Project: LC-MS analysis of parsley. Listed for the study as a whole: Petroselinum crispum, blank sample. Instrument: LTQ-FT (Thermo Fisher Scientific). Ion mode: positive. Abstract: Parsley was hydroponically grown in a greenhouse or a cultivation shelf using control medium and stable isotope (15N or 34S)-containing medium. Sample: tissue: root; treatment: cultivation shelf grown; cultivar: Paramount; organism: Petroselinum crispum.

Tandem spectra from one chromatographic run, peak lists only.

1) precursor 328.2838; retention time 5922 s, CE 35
Top (above 70% of base peak) at m/z 310.342.
High (30-70%) at m/z 286.316.
Mid (10-30%) at m/z 268.179; 282.252; 309.243.
Low (below 10%) at m/z 145.111; 228.178; 250.215; 272.327; 285.315; 299.242; 300.243.

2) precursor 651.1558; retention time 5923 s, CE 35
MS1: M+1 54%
Top (above 70% of base peak) at m/z 271.060; 519.179.
Mid (10-30%) at m/z 632.557; 633.512.
Low (below 10%) at m/z 433.254; 475.183; 565.057; 590.563.

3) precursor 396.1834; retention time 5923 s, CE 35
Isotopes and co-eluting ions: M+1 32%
Top (above 70% of base peak) at m/z 226.060; 378.212.
Mid (10-30%) at m/z 350.392; 377.454.
Low (below 10%) at m/z 174.086; 180.006; 244.180; 337.141.

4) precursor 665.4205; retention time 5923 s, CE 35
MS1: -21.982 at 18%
Top (above 70% of base peak) at m/z 608.421.
High (30-70%) at m/z 552.388; 646.572; 647.574.
Mid (10-30%) at m/z 321.386; 475.504; 486.912; 523.707; 533.589; 535.445; 551.440; 604.674; 605.547; 607.403; 621.694; 648.226.
Low (below 10%) at m/z 335.381; 421.428; 473.530; 490.240; 496.360; 525.157; 548.710; 602.690; 603.470; 619.632; 620.931; 633.631.

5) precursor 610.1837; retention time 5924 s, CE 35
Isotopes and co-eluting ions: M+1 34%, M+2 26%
Top (above 70% of base peak) at m/z 355.128.
Mid (10-30%) at m/z 267.018.
Low (below 10%) at m/z 221.161; 281.091; 284.973; 371.054; 591.464.

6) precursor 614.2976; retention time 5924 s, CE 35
Top (above 70% of base peak) at m/z 357.186; 358.128.
High (30-70%) at m/z 356.097; 359.187; 595.437; 596.611; 597.464.
Mid (10-30%) at m/z 267.243; 269.104; 270.031; 281.158; 283.117; 355.159; 539.388; 555.491; 567.462.
Low (below 10%) at m/z 268.094; 282.089; 367.392; 429.206; 509.950; 553.447; 554.668; 564.467; 569.456; 577.547; 579.490; 581.348.

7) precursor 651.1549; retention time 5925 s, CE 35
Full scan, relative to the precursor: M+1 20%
Top (above 70% of base peak) at m/z 271.074.
High (30-70%) at m/z 519.161.
Mid (10-30%) at m/z 632.640; 633.587.
Low (below 10%) at m/z 433.064; 475.090; 565.148; 604.878; 614.519.

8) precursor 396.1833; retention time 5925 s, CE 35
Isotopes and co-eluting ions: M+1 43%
Top (above 70% of base peak) at m/z 226.055; 378.201.
Mid (10-30%) at m/z 350.348; 377.466.
Low (below 10%) at m/z 174.178; 180.050; 244.073.

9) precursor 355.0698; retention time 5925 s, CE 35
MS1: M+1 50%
Top (above 70% of base peak) at m/z 267.053.
Mid (10-30%) at m/z 284.926; 336.329; 337.375.
Low (below 10%) at m/z 313.290; 339.077.

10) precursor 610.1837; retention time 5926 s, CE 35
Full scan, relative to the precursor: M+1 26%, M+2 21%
Top (above 70% of base peak) at m/z 355.209.
Mid (10-30%) at m/z 267.010.
Low (below 10%) at m/z 221.186; 281.142; 284.979; 371.107.

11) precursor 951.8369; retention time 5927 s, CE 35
Top (above 70% of base peak) at m/z 936.004.
Mid (10-30%) at m/z 431.198; 683.161; 697.601; 932.887; 933.728; 934.877.
Low (below 10%) at m/z 345.219; 426.381; 449.314; 451.392; 517.293; 531.573; 535.532; 701.782; 703.502; 731.695; 749.560; 764.475; 783.693; 831.600; 866.970; 877.525; 891.753; 906.456; 916.702; 917.802; 919.495.

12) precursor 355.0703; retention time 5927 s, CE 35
Top (above 70% of base peak) at m/z 267.040.
Mid (10-30%) at m/z 284.998; 336.299; 337.280.
Low (below 10%) at m/z 313.246; 339.131.

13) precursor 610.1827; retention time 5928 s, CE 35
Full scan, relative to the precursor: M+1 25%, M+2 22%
Top (above 70% of base peak) at m/z 355.049.
Mid (10-30%) at m/z 267.036; 356.188.
Low (below 10%) at m/z 221.035; 268.009; 281.100; 284.920; 370.987.

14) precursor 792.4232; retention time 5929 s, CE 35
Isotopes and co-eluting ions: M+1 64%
Top (above 70% of base peak) at m/z 645.384.
High (30-70%) at m/z 663.195; 717.571; 773.854; 774.638.
Mid (10-30%) at m/z 457.388; 542.329; 570.312; 716.872.
Low (below 10%) at m/z 281.929; 323.282; 467.150; 479.445; 552.681; 559.576; 592.419; 614.586; 617.535; 627.755; 646.337; 647.461; 656.479; 710.979; 731.515; 732.674; 734.758; 755.807; 775.567.

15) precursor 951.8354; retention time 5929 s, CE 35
Top (above 70% of base peak) at m/z 935.889.
High (30-70%) at m/z 936.918.
Mid (10-30%) at m/z 431.123; 697.561; 698.674; 701.595; 934.953.
Low (below 10%) at m/z 432.304; 447.173; 449.205; 681.667; 684.635; 750.227; 849.744; 877.150; 877.790; 906.891; 908.063; 934.169.

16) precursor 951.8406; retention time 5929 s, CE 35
Top (above 70% of base peak) at m/z 935.914.
Mid (10-30%) at m/z 697.353.
Low (below 10%) at m/z 387.418; 431.269; 496.532; 533.303; 545.512; 626.424; 698.182; 765.774; 778.746; 935.261.

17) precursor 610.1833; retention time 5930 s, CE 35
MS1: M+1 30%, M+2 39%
Top (above 70% of base peak) at m/z 355.117.
Mid (10-30%) at m/z 266.970; 356.134.
Low (below 10%) at m/z 221.146; 268.070; 281.062; 371.024.

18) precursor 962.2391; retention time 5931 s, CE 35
Top (above 70% of base peak) at m/z 943.807.
High (30-70%) at m/z 773.667; 945.698.
Mid (10-30%) at m/z 343.327; 444.455; 501.045; 517.885; 543.522; 577.646; 590.370; 673.562; 697.793; 752.778; 786.027; 795.663; 799.598; 814.549; 815.491; 828.838; 841.734; 857.801; 886.445; 902.136; 916.026; 918.404; 926.402; 928.595; 931.790.

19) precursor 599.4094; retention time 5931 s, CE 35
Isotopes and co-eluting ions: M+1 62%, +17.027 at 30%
Top (above 70% of base peak) at m/z 581.509.
High (30-70%) at m/z 553.445; 563.524; 580.648.
Mid (10-30%) at m/z 209.218; 263.178; 309.187; 351.250; 367.258; 379.261; 409.246; 413.137; 425.379; 431.459; 437.251; 469.361; 483.407; 493.416; 499.475; 535.324; 537.813; 538.499; 539.744; 541.199; 549.328; 557.434; 567.313; 571.377.

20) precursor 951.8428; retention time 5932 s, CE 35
Top (above 70% of base peak) at m/z 935.798.
High (30-70%) at m/z 936.867.
Mid (10-30%) at m/z 697.694; 701.468; 877.567; 934.417.
Low (below 10%) at m/z 431.167; 433.355; 449.411; 465.494; 698.669; 702.200; 769.681; 786.385; 831.317.

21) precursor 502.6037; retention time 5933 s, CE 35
Top (above 70% of base peak) at m/z 484.372.
High (30-70%) at m/z 444.476; 485.362.
Mid (10-30%) at m/z 419.277; 435.336; 447.332; 453.224; 460.429; 467.203; 474.540.
Low (below 10%) at m/z 256.135; 277.345; 306.035; 319.198; 364.319; 372.451; 375.373; 382.255; 393.360; 398.359; 410.765; 420.698; 441.822; 445.383; 458.443; 466.468; 470.305; 471.353.

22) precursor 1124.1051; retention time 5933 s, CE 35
Top (above 70% of base peak) at m/z 1105.698.
High (30-70%) at m/z 524.518; 525.502; 565.607.
Mid (10-30%) at m/z 391.310; 419.390; 473.148; 599.116; 640.422; 657.702; 667.496; 690.091; 696.401; 712.722; 793.479; 809.138; 862.524; 865.591; 868.071; 914.874; 951.751; 989.998; 1087.487; 1095.968; 1107.283.
Low (below 10%) at m/z 1063.943; 1064.564; 1078.732.

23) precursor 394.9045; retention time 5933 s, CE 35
Top (above 70% of base peak) at m/z 377.348.
High (30-70%) at m/z 348.302; 376.238.
Mid (10-30%) at m/z 320.320; 335.298; 336.267; 337.156; 349.229; 353.252; 359.149; 361.995.
Low (below 10%) at m/z 161.091; 195.220; 201.165; 223.132; 253.168; 255.155; 267.026; 281.343; 293.318; 295.156; 307.147; 309.386; 350.321; 351.395; 358.149; 363.307; 366.431.

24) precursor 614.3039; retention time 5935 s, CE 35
Top (above 70% of base peak) at m/z 357.133; 358.065.
High (30-70%) at m/z 355.163; 356.209; 595.461; 597.414.
Mid (10-30%) at m/z 267.157; 268.193; 269.104; 359.243; 596.631.
Low (below 10%) at m/z 221.084; 223.218; 270.046; 271.059; 282.312; 283.166; 285.003; 371.230; 373.191; 415.241; 419.171; 553.674; 555.536; 567.624; 568.634; 581.284; 583.414.

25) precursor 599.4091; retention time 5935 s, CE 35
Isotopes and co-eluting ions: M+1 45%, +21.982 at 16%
Top (above 70% of base peak) at m/z 581.529.
High (30-70%) at m/z 580.765.
Mid (10-30%) at m/z 235.116; 275.164; 285.070; 297.170; 311.318; 319.312; 377.340; 385.448; 401.424; 423.403; 431.401; 469.383; 483.182; 495.603; 499.301; 525.479; 535.383; 549.425; 553.443; 562.864; 563.598; 566.809; 567.512; 582.591.
Low (below 10%) at m/z 481.401; 534.320.

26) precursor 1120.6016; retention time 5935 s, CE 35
Top (above 70% of base peak) at m/z 691.664; 1101.916.
High (30-70%) at m/z 381.097; 530.429; 581.428; 616.155; 717.456; 762.835; 831.407; 859.724; 898.269; 947.864; 1002.942; 1040.375; 1074.267; 1086.757; 1102.682.
Mid (10-30%) at m/z 385.472; 529.454; 669.706; 692.683; 713.469; 801.433; 902.849; 932.845; 1024.123; 1082.477; 1104.168.

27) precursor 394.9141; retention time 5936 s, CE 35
Top (above 70% of base peak) at m/z 376.302; 377.288.
High (30-70%) at m/z 348.248.
Mid (10-30%) at m/z 223.113; 237.176; 265.272; 307.074; 334.251; 337.246; 349.260; 350.398; 351.305; 359.372; 366.326.
Low (below 10%) at m/z 122.981; 195.114; 201.123; 215.241; 279.132; 281.202; 294.320; 295.309; 314.391; 353.297; 358.301; 362.156; 363.178; 367.367.

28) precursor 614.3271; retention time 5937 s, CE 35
Top (above 70% of base peak) at m/z 357.102; 358.179; 596.823.
High (30-70%) at m/z 355.081; 356.111; 359.207; 595.731; 597.540.
Mid (10-30%) at m/z 268.129; 269.088; 283.138; 373.320; 415.312; 553.416; 567.516.
Low (below 10%) at m/z 221.144; 267.122; 270.169; 284.113; 367.378; 433.359; 479.193; 489.255; 509.521; 568.757; 577.587; 581.211; 583.558.

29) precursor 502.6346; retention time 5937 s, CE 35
Top (above 70% of base peak) at m/z 484.427.
High (30-70%) at m/z 444.361; 485.447.
Mid (10-30%) at m/z 419.279; 428.469; 445.386; 456.366; 457.333; 466.915; 471.360.
Low (below 10%) at m/z 248.154; 261.253; 269.063; 347.944; 353.144; 367.389; 369.321; 401.322; 402.466; 403.377; 404.398; 415.299; 441.423; 446.215; 447.339; 453.173; 460.435; 474.469.

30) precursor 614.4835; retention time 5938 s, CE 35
Top (above 70% of base peak) at m/z 597.407.
High (30-70%) at m/z 357.156; 359.063.
Mid (10-30%) at m/z 355.144; 356.190; 358.100; 415.222; 595.596; 596.497.
Low (below 10%) at m/z 230.853; 269.102; 271.146; 282.180; 283.158; 287.034; 288.226; 373.169; 375.234; 417.326; 479.321; 497.203; 553.337; 564.342; 567.698; 568.774; 579.418; 581.006; 583.182.

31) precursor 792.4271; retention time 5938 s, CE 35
Top (above 70% of base peak) at m/z 645.389.
High (30-70%) at m/z 663.338; 717.628; 773.591; 774.589.
Mid (10-30%) at m/z 415.371; 542.255; 731.492; 756.641; 775.622.
Low (below 10%) at m/z 297.289; 441.279; 467.296; 505.551; 513.685; 516.792; 517.576; 570.239; 591.350; 612.413; 615.770; 618.733; 622.510; 627.701; 630.232; 640.127; 729.199; 758.977.

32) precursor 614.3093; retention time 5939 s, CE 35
Top (above 70% of base peak) at m/z 357.153; 358.176.
High (30-70%) at m/z 355.030; 356.111; 359.125; 595.527; 597.525.
Mid (10-30%) at m/z 266.773; 267.983; 268.991; 271.059; 282.191; 283.095; 415.238; 553.397; 567.542; 596.652.
Low (below 10%) at m/z 270.058; 281.253; 372.995; 374.079; 375.263; 483.333; 521.275; 564.394; 568.639; 577.473; 582.425.

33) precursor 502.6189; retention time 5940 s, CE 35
Top (above 70% of base peak) at m/z 484.405.
High (30-70%) at m/z 445.539; 485.350.
Mid (10-30%) at m/z 219.136; 316.279; 442.383; 443.335; 447.269; 456.491; 458.393; 459.109; 466.701; 471.275; 474.391.
Low (below 10%) at m/z 270.209; 279.228; 319.354; 325.982; 340.869; 362.058; 376.267; 381.074; 439.283; 452.267; 453.223; 460.410; 467.444; 470.238.

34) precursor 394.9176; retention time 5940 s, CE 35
Top (above 70% of base peak) at m/z 377.306.
High (30-70%) at m/z 337.323; 348.254; 376.293.
Mid (10-30%) at m/z 307.275; 335.308; 336.273; 349.373; 353.306; 367.255.
Low (below 10%) at m/z 211.198; 215.136; 225.160; 241.056; 273.252; 279.221; 281.115; 287.182; 309.845; 319.383; 320.321; 334.364; 338.804; 350.200; 351.319; 363.410; 365.416; 366.422.

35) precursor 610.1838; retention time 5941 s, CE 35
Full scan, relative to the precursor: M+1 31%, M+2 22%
Top (above 70% of base peak) at m/z 355.101; 356.059.
High (30-70%) at m/z 357.102.
Mid (10-30%) at m/z 267.033; 268.022; 281.164.
Low (below 10%) at m/z 221.148; 222.128; 269.124; 282.198; 283.198; 285.140; 371.025; 372.136; 577.994; 578.911; 593.496; 594.529.

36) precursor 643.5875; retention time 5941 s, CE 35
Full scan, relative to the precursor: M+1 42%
Top (above 70% of base peak) at m/z 624.661; 625.516.
High (30-70%) at m/z 596.893.
Mid (10-30%) at m/z 433.363; 453.249; 456.243; 531.181; 555.384; 583.446; 585.284; 597.839; 607.260; 611.350; 626.555.
Low (below 10%) at m/z 283.256; 284.285; 373.282; 389.301; 399.453; 439.357; 457.349; 463.489; 471.429; 527.455; 567.559; 593.490; 598.876; 599.760.

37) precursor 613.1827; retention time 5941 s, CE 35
Top (above 70% of base peak) at m/z 357.078.
High (30-70%) at m/z 355.125; 356.145.
Mid (10-30%) at m/z 267.069; 268.030; 269.034; 358.162.
Low (below 10%) at m/z 221.091; 223.165; 281.076; 282.061; 283.060; 371.107; 372.386; 373.098; 578.850; 594.602; 595.447.

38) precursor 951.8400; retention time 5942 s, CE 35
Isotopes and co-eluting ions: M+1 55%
Top (above 70% of base peak) at m/z 936.927.
Mid (10-30%) at m/z 698.822; 702.510; 935.106; 937.984.
Low (below 10%) at m/z 345.397; 431.018; 432.114; 617.559; 641.826; 684.461; 697.886; 699.556; 701.578; 705.694; 815.703; 879.744; 883.028; 907.296; 935.818.

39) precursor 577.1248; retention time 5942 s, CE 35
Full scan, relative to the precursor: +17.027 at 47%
Top (above 70% of base peak) at m/z 558.519; 559.573.
High (30-70%) at m/z 281.137; 355.194; 519.544.
Mid (10-30%) at m/z 221.132; 387.246; 403.427; 413.480; 415.036; 423.402; 437.206; 477.376; 488.716; 515.700; 516.531; 517.499; 518.708; 530.568; 531.611; 533.432; 534.582; 535.429; 540.527.
Low (below 10%) at m/z 327.333; 503.509; 523.650; 532.549.

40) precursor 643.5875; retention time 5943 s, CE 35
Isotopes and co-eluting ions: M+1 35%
Top (above 70% of base peak) at m/z 625.587.
High (30-70%) at m/z 596.972; 624.641.
Mid (10-30%) at m/z 283.248; 455.477; 585.439; 597.745; 626.480.
Low (below 10%) at m/z 279.149; 381.216; 409.670; 415.226; 433.082; 453.408; 456.430; 470.822; 471.506; 479.363; 515.354; 531.447; 555.403; 559.560; 576.249; 581.246; 583.281; 598.602; 599.392; 611.518.

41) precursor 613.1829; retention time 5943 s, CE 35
Top (above 70% of base peak) at m/z 357.134.
High (30-70%) at m/z 355.130; 356.188.
Mid (10-30%) at m/z 267.033; 269.039; 358.206.
Low (below 10%) at m/z 221.024; 222.041; 223.149; 268.072; 270.136; 281.104; 282.093; 283.057; 285.063; 370.992; 372.061; 373.081; 578.892; 594.579; 595.364.

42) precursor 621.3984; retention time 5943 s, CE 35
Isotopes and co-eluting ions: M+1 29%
Top (above 70% of base peak) at m/z 602.498.
High (30-70%) at m/z 603.457.
Mid (10-30%) at m/z 362.289; 373.220; 391.301; 403.401; 409.420; 410.419; 411.423; 532.974; 560.707; 561.538; 562.468; 584.581; 588.986; 589.662.
Low (below 10%) at m/z 344.391; 374.219; 389.332; 426.656; 429.435; 471.479; 486.490; 506.499; 507.590; 519.520; 544.616; 574.591.

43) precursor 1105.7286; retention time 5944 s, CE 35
Top (above 70% of base peak) at m/z 834.204; 1086.721; 1087.881.
High (30-70%) at m/z 505.521; 681.563; 702.427; 764.628; 817.778; 1058.643; 1059.700; 1069.830.
Mid (10-30%) at m/z 496.892; 579.261; 583.450; 615.316; 835.001; 837.488; 864.958; 869.918; 891.345; 907.873; 917.872; 946.939; 953.081; 985.645; 1005.604; 1023.524; 1072.476.

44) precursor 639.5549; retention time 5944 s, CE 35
Top (above 70% of base peak) at m/z 282.270; 594.696.
High (30-70%) at m/z 389.475; 390.311; 622.578; 623.539.
Mid (10-30%) at m/z 283.265; 388.198; 391.294; 407.088; 407.925; 409.049; 430.364; 595.722; 612.637.
Low (below 10%) at m/z 205.060; 370.301; 371.380; 372.373; 387.326; 511.234; 527.399; 565.063; 581.431; 582.540; 609.254; 610.174; 613.788.

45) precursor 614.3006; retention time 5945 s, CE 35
Top (above 70% of base peak) at m/z 357.067; 358.123.
High (30-70%) at m/z 356.068; 359.144; 597.433.
Mid (10-30%) at m/z 267.112; 268.988; 283.201; 355.006; 415.225; 579.924; 583.243; 595.524; 596.511.
Low (below 10%) at m/z 221.078; 223.007; 224.121; 268.090; 270.091; 281.163; 282.121; 409.437; 483.285; 539.243; 553.472; 567.505; 577.333; 581.252.

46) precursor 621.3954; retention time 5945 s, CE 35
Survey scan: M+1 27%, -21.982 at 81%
Top (above 70% of base peak) at m/z 602.435; 603.429.
High (30-70%) at m/z 561.415.
Mid (10-30%) at m/z 362.328; 373.185; 389.451; 409.315; 410.318; 411.285; 427.396; 435.308; 475.171; 489.417; 562.417; 574.679; 575.514; 577.944; 584.545; 585.447; 589.192.
Low (below 10%) at m/z 349.303; 393.379; 447.452; 504.540; 505.353; 514.269; 563.517; 576.863.

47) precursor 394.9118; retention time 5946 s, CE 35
Top (above 70% of base peak) at m/z 376.297; 377.350.
High (30-70%) at m/z 337.343; 348.362; 349.374.
Mid (10-30%) at m/z 293.240; 307.163; 334.346; 335.291; 350.367; 353.256; 359.272; 367.347.
Low (below 10%) at m/z 201.228; 217.227; 236.868; 295.320; 321.253; 327.349; 330.925; 333.352; 341.322; 347.311; 351.284; 352.339; 357.993; 364.271; 379.403.

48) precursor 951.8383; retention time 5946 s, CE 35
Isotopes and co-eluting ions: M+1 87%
Top (above 70% of base peak) at m/z 936.854.
High (30-70%) at m/z 937.884.
Mid (10-30%) at m/z 698.572; 935.805.
Low (below 10%) at m/z 349.252; 431.033; 432.056; 433.359; 448.198; 450.424; 625.483; 653.965; 654.685; 681.884; 684.581; 697.704; 699.441; 702.293; 703.322; 756.819; 781.921; 783.164; 801.385; 837.518; 879.507; 883.707; 908.778; 934.709.

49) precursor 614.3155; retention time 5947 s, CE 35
Top (above 70% of base peak) at m/z 357.147; 358.119; 597.416.
High (30-70%) at m/z 355.164; 356.152; 359.123; 595.493; 596.536.
Mid (10-30%) at m/z 221.122; 267.126; 268.107; 269.216; 271.113; 283.231; 373.207; 375.224; 415.272; 479.230; 567.621; 568.733; 581.480; 583.319.
Low (below 10%) at m/z 223.229; 269.995; 371.311; 395.436; 433.276; 484.342.

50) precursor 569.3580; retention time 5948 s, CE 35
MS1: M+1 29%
Top (above 70% of base peak) at m/z 537.398.
Mid (10-30%) at m/z 551.454.
Low (below 10%) at m/z 263.212; 369.303; 379.360; 391.354; 405.367; 519.400; 550.607.

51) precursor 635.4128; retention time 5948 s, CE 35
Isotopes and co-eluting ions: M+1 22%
Top (above 70% of base peak) at m/z 616.531; 617.631.
High (30-70%) at m/z 493.360.
Mid (10-30%) at m/z 409.245; 494.526; 575.628; 576.545; 588.631; 602.810.
Low (below 10%) at m/z 375.112; 379.361; 425.299; 445.398; 479.533; 503.833; 535.430; 561.434; 571.585; 573.481; 574.704; 577.599; 585.523; 587.522; 589.741; 598.596; 599.701; 600.530; 628.998.
